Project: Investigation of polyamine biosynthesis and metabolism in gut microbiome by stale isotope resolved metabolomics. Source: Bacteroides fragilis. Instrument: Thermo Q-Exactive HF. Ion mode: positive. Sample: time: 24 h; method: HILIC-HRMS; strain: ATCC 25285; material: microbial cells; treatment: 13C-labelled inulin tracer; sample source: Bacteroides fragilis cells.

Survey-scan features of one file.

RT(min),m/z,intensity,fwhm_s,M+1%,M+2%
6.40,160.0758,3.4e5,18,-,-
6.40,416.1853,2.4e5,16,-,-
6.40,204.8947,2.2e5,13,-,-
6.41,194.0812,2.7e5,7,-,-
6.41,117.0581,2.4e5,8,-,-
6.42,118.0655,5.2e5,19,-,-
6.43,310.3104,6.8e5,50,-,-
6.43,391.2842,3.8e5,50,-,-
6.43,396.3949,3.1e5,38,-,-
6.43,170.0602,2.6e5,16,-,-
6.43,466.4369,2.6e5,10,-,-
6.44,279.1592,8.5e5,50,23,-
6.44,84.0814,6.0e5,16,-,-
6.44,145.0787,5.5e5,12,-,-
6.44,366.3733,4.4e5,40,-,-
6.44,201.0660,4.0e5,16,-,-
6.44,222.0964,3.6e5,37,-,-
6.44,278.1236,3.6e5,22,-,-
6.44,172.1082,3.0e5,13,-,-
6.45,133.0721,9.1e5,12,-,-
6.45,221.6423,3.6e5,17,-,-
6.45,420.2404,2.3e5,14,-,-
6.45,61.0404,2.3e5,5,-,-
6.47,204.9282,2.4e5,10,-,-
6.47,363.2103,2.2e5,19,-,-
6.48,118.0824,3.6e5,5,-,-
6.48,236.1495,2.4e5,21,-,-
6.50,239.1391,6.4e5,45,-,-
6.51,223.6253,2.1e6,18,29,-
6.51,332.1931,2.7e5,36,-,-
6.51,337.3295,2.3e5,41,-,-
6.52,260.1242,1.2e6,49,-,-
6.52,362.7087,6.1e5,18,-,-
6.53,446.2433,1.8e6,19,-,-
6.53,216.0981,1.6e6,14,9,-
6.53,192.0868,5.1e5,72,-,-
6.53,118.0815,4.7e5,11,-,-
6.53,199.0715,3.2e5,16,-,-
6.54,279.1469,2.9e5,18,-,-
6.54,243.1216,2.5e5,27,-,-
6.55,129.1025,2.4e6,6,-,-
6.56,628.3129,3.7e5,21,-,-
6.57,447.2467,4.3e5,17,-,-
6.57,237.0871,4.3e5,34,-,-
6.58,114.0917,9.8e5,20,-,-
6.58,118.0815,5.8e5,6,-,-
6.58,228.1163,5.5e5,38,-,-
6.58,118.0825,5.0e5,5,-,-
6.59,383.3997,6.1e5,41,-,-
6.61,205.0825,3.9e5,31,-,-
6.61,675.6761,3.9e5,24,46,-
6.65,100.0510,3.2e5,11,-,-
6.66,327.1903,5.8e5,20,35,-
6.66,134.0814,3.6e5,20,-,-
6.66,117.9975,2.2e5,5,-,-
6.67,328.1616,2.1e5,12,-,-
6.68,277.1403,5.1e5,16,-,-
6.69,118.0814,8.3e5,7,-,-
6.69,60.0564,2.7e5,29,-,-
6.70,118.0818,1.1e6,11,-,-
6.70,118.1590,9.8e5,9,-,-
6.70,259.1290,4.8e5,18,-,-
6.70,195.1130,2.9e5,23,-,-
6.71,571.2659,3.8e5,19,-,-
6.71,204.0867,3.0e5,40,-,-
6.72,118.0148,8.2e5,5,-,-
6.72,227.1391,3.8e5,17,-,-
6.72,159.0766,8.3e5,14,-,-
6.73,391.2007,3.4e5,15,-,-
6.74,230.1137,1.4e6,45,-,-
6.74,358.1721,7.9e5,25,-,-
6.74,70.0659,3.2e5,12,-,-
6.74,227.6550,2.4e5,15,-,-
6.75,104.0711,1.4e6,34,-,-
6.75,542.7910,2.3e5,15,-,-
6.76,243.1090,5.7e5,29,-,-
6.76,416.2870,5.4e5,17,24,-
6.80,230.6207,1.0e6,18,-,-
6.80,118.1747,5.5e5,7,-,-
6.80,245.0964,2.1e5,15,-,-
6.81,117.9971,3.7e5,4,-,-
6.83,244.0931,1.9e6,16,-,-
6.83,344.1651,3.6e5,22,-,-
6.83,323.6649,2.1e5,13,-,-
6.84,118.0813,1.3e6,11,-,-
6.84,118.0145,1.2e6,5,-,-
6.84,117.9985,5.6e5,7,-,-
6.84,118.2306,2.7e5,3,-,-
6.85,117.9436,4.3e5,6,-,-
6.85,341.1569,2.9e5,29,-,-
6.86,371.2290,9.4e5,18,16,-
6.86,112.0509,7.1e5,15,-,-
6.86,273.1559,2.4e5,17,-,-
6.86,505.7307,2.3e5,21,-,-
6.87,343.1614,1.9e6,28,-,-
6.87,460.2339,4.2e5,16,26,-
6.88,391.1828,2.7e5,14,-,-
6.89,344.1343,7.4e5,27,-,-
6.89,455.2250,4.9e5,47,-,-
6.89,610.2834,3.5e5,17,37,-
6.89,246.1814,3.3e5,24,-,-
6.89,118.0750,2.9e5,12,-,-
6.89,529.2984,2.4e5,20,-,-
6.91,118.4584,4.9e5,12,-,-
6.91,457.4271,3.6e5,24,-,-
6.93,166.0864,1.8e6,9,-,-
6.93,304.1504,9.7e5,61,-,-
6.93,86.0970,7.4e5,7,-,-
6.93,202.0824,4.3e5,14,-,-
6.93,84.0814,3.2e5,8,-,-
6.93,411.2354,3.0e5,15,-,-
6.93,235.1654,2.6e5,13,-,-
6.94,170.0925,1.7e6,19,-,-
6.94,243.1579,9.7e5,21,26,-
6.94,198.1239,6.4e5,27,-,-
6.94,117.7162,5.8e5,12,-,-
6.94,123.1033,2.2e5,13,-,-
6.96,118.0942,8.1e5,14,-,-
6.96,118.1610,7.2e5,6,-,-
6.96,118.1761,5.3e5,5,-,-
6.96,356.2181,5.0e5,31,-,-
6.96,331.2340,3.8e5,18,-,-
6.96,304.8744,3.7e5,7,-,-
6.96,486.3116,2.4e5,19,-,-
6.97,118.1742,5.0e5,5,-,-
6.97,488.2354,4.5e5,38,-,-
6.97,133.1338,2.6e5,9,-,-
6.97,200.1031,2.5e5,17,-,-
6.97,171.0960,2.2e5,9,-,-
6.98,72.1161,2.3e5,8,-,-
6.99,119.0836,1.3e6,9,-,-
6.99,145.0973,4.3e5,29,-,-
7.02,285.0832,2.5e5,22,-,-
7.02,361.2447,2.3e5,6,-,-
7.03,286.1399,2.3e6,82,-,-
7.03,118.0825,2.1e6,2,-,-
7.03,485.3084,1.1e6,15,-,-
7.03,473.3084,8.1e5,13,-,-
7.03,274.0923,7.8e5,38,-,-
7.03,249.1453,6.3e5,32,-,-
7.03,119.0926,5.4e5,9,-,-
7.03,285.1559,4.0e5,12,-,-
7.03,200.1759,2.3e5,11,-,-
7.03,375.2238,2.2e5,78,-,-
7.04,334.1609,6.0e5,40,-,-
7.04,522.2198,2.7e5,31,-,-
7.04,630.3248,2.4e5,13,-,-
7.05,118.0927,1.0e6,12,-,-
7.07,553.2618,5.2e5,24,40,-
7.07,136.1065,3.2e5,16,-,-
7.12,118.0824,1.2e6,4,-,-
7.12,84.0814,6.7e5,17,-,-
7.12,351.1738,4.2e5,16,-,-
7.12,287.1433,3.5e5,31,-,-
7.12,250.1532,3.1e5,14,43,-
7.12,374.1660,2.9e5,11,-,-
7.12,288.2031,2.7e5,19,-,-
7.12,467.4212,2.4e5,13,-,-
7.13,70.0659,1.8e6,6,-,-
7.14,116.0655,1.3e6,10,-,-
7.14,317.1457,2.3e5,36,-,-
7.14,245.1498,2.3e5,28,-,-
7.17,152.0569,1.9e6,11,-,-
7.18,116.4331,2.7e5,5,-,-
7.19,145.0609,2.7e5,17,-,-
7.19,195.0767,2.4e5,9,-,-
7.20,182.0926,8.3e5,15,11,-
7.20,410.6956,2.8e5,22,43,-
7.20,304.8707,2.6e5,13,-,-
7.21,214.6346,2.0e6,14,24,-
7.21,166.0725,1.2e6,13,-,-
7.21,428.2622,1.0e6,15,21,-
7.21,327.1585,5.9e5,32,-,-
7.21,245.1610,3.8e5,15,-,-
7.22,267.1201,4.9e5,11,-,-
7.22,306.0487,4.4e5,22,-,-
7.22,144.1384,2.9e5,18,-,-
7.24,116.1424,2.2e6,2,-,-
7.24,198.0892,1.1e6,18,-,-
7.24,163.0714,3.5e5,27,-,-
7.25,115.9842,8.6e5,4,-,-
7.25,277.1346,2.6e5,13,-,-
7.29,392.2218,2.6e5,8,-,-
7.30,451.3895,2.3e5,20,-,-
7.31,385.0736,2.4e5,32,-,-
7.31,470.2157,2.2e5,15,-,-
7.32,115.9315,8.6e5,6,-,-
7.32,116.2091,4.3e5,18,-,-
7.33,116.0006,1.8e6,5,-,-
7.35,130.1592,2.6e6,9,-,-
7.35,181.0973,1.2e6,16,-,-
7.35,120.0845,7.2e5,14,-,-
7.36,127.1231,7.0e5,14,-,-
7.36,354.2025,3.3e5,26,-,-
7.36,401.2032,3.2e5,13,-,-
7.36,194.0483,2.2e5,16,-,-
7.37,117.1389,5.3e5,15,-,-
7.37,229.0933,2.8e5,11,-,-
7.37,394.2227,2.6e5,21,-,-
7.38,618.3249,6.2e5,17,-,-
